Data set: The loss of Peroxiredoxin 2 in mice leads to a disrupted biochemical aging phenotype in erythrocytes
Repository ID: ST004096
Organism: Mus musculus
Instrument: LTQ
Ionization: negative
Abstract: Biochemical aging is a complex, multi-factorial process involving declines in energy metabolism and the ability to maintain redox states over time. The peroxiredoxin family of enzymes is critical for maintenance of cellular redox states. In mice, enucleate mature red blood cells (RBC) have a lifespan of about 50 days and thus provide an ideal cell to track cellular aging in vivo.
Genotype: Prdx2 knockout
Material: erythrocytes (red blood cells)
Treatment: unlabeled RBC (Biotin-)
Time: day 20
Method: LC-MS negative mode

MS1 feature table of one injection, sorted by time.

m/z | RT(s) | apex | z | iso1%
634.1 | 331 | 1.6e4 | - | -
551.0 | 331 | 1.3e4 | - | -
399.3 | 331 | 1.1e4 | - | -
495.3 | 331 | 1.1e4 | - | -
674.5 | 331 | 9.1e3 | - | -
395.2 | 331 | 8.7e3 | - | -
919.3 | 331 | 8.2e3 | - | -
889.8 | 331 | 8.0e3 | - | -
388.5 | 331 | 7.8e3 | - | -
140.2 | 331 | 6.3e3 | - | -
686.0 | 331 | 5.8e3 | - | -
730.6 | 331 | 4.7e3 | - | -
452.3 | 331 | 4.4e3 | - | -
432.3 | 331 | 3.7e3 | - | -
660.6 | 331 | 1.4e4 | 1 | 56
862.9 | 331 | 6.0e3 | - | -
493.5 | 331 | 5.7e3 | - | -
614.2 | 331 | 5.3e3 | - | -
766.5 | 331 | 5.2e3 | - | -
723.4 | 331 | 5.1e3 | - | -
571.8 | 331 | 4.7e3 | - | -
864.5 | 331 | 4.3e3 | - | -
247.3 | 332 | 1.6e4 | - | -
662.0 | 332 | 1.6e4 | - | -
883.5 | 332 | 1.5e4 | - | -
376.4 | 332 | 1.1e4 | - | -
412.9 | 332 | 1.1e4 | - | -
623.0 | 332 | 1.1e4 | - | -
464.5 | 332 | 1.0e4 | - | -
505.3 | 332 | 8.7e3 | - | -
429.1 | 332 | 8.3e3 | - | -
703.8 | 332 | 8.2e3 | - | -
385.2 | 332 | 7.6e3 | - | -
261.3 | 332 | 7.6e3 | - | -
463.4 | 332 | 7.1e3 | - | -
386.2 | 332 | 6.8e3 | - | -
621.6 | 332 | 1.4e4 | - | -
392.8 | 332 | 1.1e4 | - | -
680.5 | 332 | 9.6e3 | - | -
678.4 | 332 | 9.2e3 | - | -
692.8 | 332 | 7.3e3 | - | -
628.9 | 332 | 3.4e3 | - | -
348.4 | 333 | 1.2e4 | - | -
479.6 | 333 | 8.4e3 | - | -
556.3 | 333 | 8.2e3 | - | -
849.4 | 333 | 6.2e3 | - | -
458.6 | 333 | 5.1e3 | - | -
796.3 | 333 | 4.2e3 | - | -
716.4 | 333 | 4.2e3 | - | -
435.4 | 333 | 4.0e3 | - | -
427.0 | 333 | 1.5e4 | - | -
506.4 | 333 | 1.5e4 | 1 | 35
398.1 | 333 | 1.3e4 | - | -
618.5 | 333 | 8.1e3 | - | -
863.4 | 333 | 8.1e3 | - | -
693.8 | 333 | 8.1e3 | - | -
878.6 | 333 | 7.9e3 | - | -
595.3 | 333 | 6.8e3 | - | -
391.3 | 333 | 6.6e3 | - | -
462.2 | 333 | 6.5e3 | - | -
428.4 | 333 | 6.4e3 | - | -
706.6 | 333 | 6.2e3 | - | -
503.3 | 333 | 5.4e3 | - | -
898.4 | 333 | 4.1e3 | - | -
111.1 | 333 | 7.6e3 | - | -
424.5 | 333 | 7.0e3 | - | -
367.5 | 333 | 6.5e3 | - | -
641.5 | 333 | 5.2e3 | - | -
156.3 | 333 | 4.9e3 | - | -
822.5 | 333 | 4.5e3 | - | -
563.7 | 333 | 4.2e3 | - | -
392.2 | 334 | 1.4e4 | - | -
719.6 | 334 | 1.3e4 | - | -
818.2 | 334 | 1.0e4 | - | -
636.5 | 334 | 9.7e3 | - | -
689.5 | 334 | 7.3e3 | - | -
639.5 | 334 | 7.0e3 | - | -
775.5 | 334 | 4.9e3 | - | -
263.2 | 334 | 4.6e3 | - | -
324.3 | 334 | 9.0e3 | - | -
280.4 | 334 | 6.8e3 | - | -
469.3 | 334 | 6.6e3 | - | -
686.3 | 334 | 4.2e3 | - | -
583.3 | 334 | 3.9e3 | - | -
208.2 | 334 | 1.5e4 | - | -
667.8 | 334 | 1.1e4 | - | -
393.2 | 334 | 1.1e4 | - | -
193.2 | 334 | 5.9e3 | - | -
100.2 | 334 | 5.5e3 | - | -
926.7 | 334 | 5.2e3 | - | -
746.6 | 334 | 3.2e3 | - | -
859.3 | 335 | 1.6e4 | - | -
450.4 | 335 | 1.2e4 | - | -
659.7 | 335 | 1.1e4 | - | -
880.6 | 335 | 5.6e3 | - | -
590.5 | 335 | 3.8e3 | - | -
690.4 | 335 | 1.2e4 | - | -
437.4 | 335 | 8.4e3 | - | -
329.6 | 335 | 8.3e3 | - | -
178.2 | 335 | 7.4e3 | - | -
729.4 | 335 | 6.1e3 | - | -
371.4 | 335 | 5.7e3 | - | -
545.3 | 335 | 5.6e3 | - | -
268.4 | 335 | 4.9e3 | - | -
599.3 | 336 | 1.1e4 | - | -
460.5 | 336 | 9.2e3 | - | -
570.0 | 336 | 7.1e3 | - | -
479.3 | 336 | 7.0e3 | - | -
220.2 | 336 | 5.9e3 | - | -
493.5 | 336 | 4.5e3 | - | -
650.7 | 336 | 1.6e4 | - | -
785.5 | 336 | 1.5e4 | 1 | 45
397.3 | 336 | 1.3e4 | - | -
138.1 | 336 | 1.1e4 | - | -
201.2 | 336 | 1.1e4 | - | -
877.7 | 336 | 1.0e4 | - | -
250.3 | 336 | 1.0e4 | - | -
688.3 | 336 | 9.0e3 | - | -
598.6 | 336 | 5.8e3 | - | -
668.5 | 336 | 5.6e3 | - | -
449.4 | 336 | 3.7e3 | - | -
433.4 | 337 | 1.6e4 | - | -
210.3 | 337 | 1.6e4 | - | -
230.0 | 337 | 1.4e4 | - | -
389.3 | 337 | 1.2e4 | - | -
642.6 | 337 | 1.2e4 | - | -
848.2 | 337 | 1.2e4 | - | -
766.5 | 337 | 1.2e4 | - | -
922.3 | 337 | 1.0e4 | - | -
411.6 | 337 | 1.0e4 | - | -
142.2 | 337 | 8.7e3 | - | -
908.0 | 337 | 7.9e3 | - | -
391.8 | 337 | 7.3e3 | - | -
462.1 | 337 | 6.9e3 | - | -
554.4 | 337 | 6.2e3 | - | -
224.2 | 337 | 4.6e3 | - | -
439.6 | 337 | 1.6e4 | - | -
131.2 | 337 | 1.5e4 | - | -
616.6 | 337 | 1.2e4 | - | -
767.5 | 337 | 1.2e4 | - | -
792.7 | 337 | 8.2e3 | - | -
815.6 | 337 | 7.0e3 | - | -
154.2 | 337 | 6.6e3 | - | -
921.0 | 337 | 6.5e3 | - | -
495.4 | 337 | 1.5e4 | - | -
182.4 | 337 | 1.5e4 | - | -
484.4 | 337 | 1.5e4 | - | -
400.4 | 337 | 1.5e4 | - | -
176.2 | 337 | 1.5e4 | - | -
485.3 | 337 | 1.4e4 | - | -
463.9 | 337 | 1.4e4 | - | -
480.1 | 337 | 1.4e4 | - | -
839.5 | 337 | 1.2e4 | - | -
527.4 | 337 | 1.2e4 | - | -
407.2 | 337 | 1.2e4 | - | -
823.5 | 337 | 1.2e4 | - | -
720.8 | 337 | 1.1e4 | - | -
967.1 | 337 | 1.1e4 | 1 | 63
272.2 | 337 | 9.3e3 | - | -
147.2 | 337 | 9.1e3 | - | -
503.5 | 337 | 9.0e3 | - | -
691.1 | 337 | 8.4e3 | - | -
411.3 | 337 | 8.3e3 | - | -
795.4 | 337 | 4.5e3 | - | -
600.5 | 338 | 1.6e4 | - | -
301.2 | 338 | 1.6e4 | - | -
231.1 | 338 | 1.5e4 | - | -
114.2 | 338 | 1.5e4 | - | -
651.5 | 338 | 1.3e4 | - | -
665.5 | 338 | 1.2e4 | - | -
218.1 | 338 | 1.1e4 | - | -
968.9 | 338 | 1.0e4 | - | -
504.5 | 338 | 8.7e3 | - | -
396.0 | 338 | 8.2e3 | - | -
454.6 | 338 | 4.6e3 | - | -
765.0 | 338 | 1.4e4 | - | -
168.2 | 338 | 1.3e4 | - | -
863.2 | 338 | 1.2e4 | - | -
812.1 | 338 | 1.0e4 | - | -
217.4 | 338 | 9.6e3 | - | -
412.5 | 338 | 9.2e3 | - | -
674.5 | 338 | 7.5e3 | - | -
890.1 | 338 | 7.3e3 | - | -
451.0 | 338 | 2.7e3 | - | -
687.2 | 338 | 1.2e4 | - | -
413.4 | 338 | 1.0e4 | - | -
300.2 | 338 | 9.9e3 | - | -
191.3 | 338 | 8.5e3 | - | -
696.7 | 338 | 6.3e3 | - | -
202.2 | 338 | 5.1e3 | - | -
564.5 | 339 | 1.6e4 | - | -
387.1 | 339 | 1.3e4 | - | -
745.7 | 339 | 1.3e4 | - | -
375.2 | 339 | 1.3e4 | - | -
448.5 | 339 | 1.3e4 | - | -
424.5 | 339 | 1.1e4 | - | -
170.2 | 339 | 9.5e3 | - | -
537.9 | 339 | 8.4e3 | - | -
706.6 | 339 | 7.2e3 | - | -
382.5 | 339 | 6.0e3 | - | -
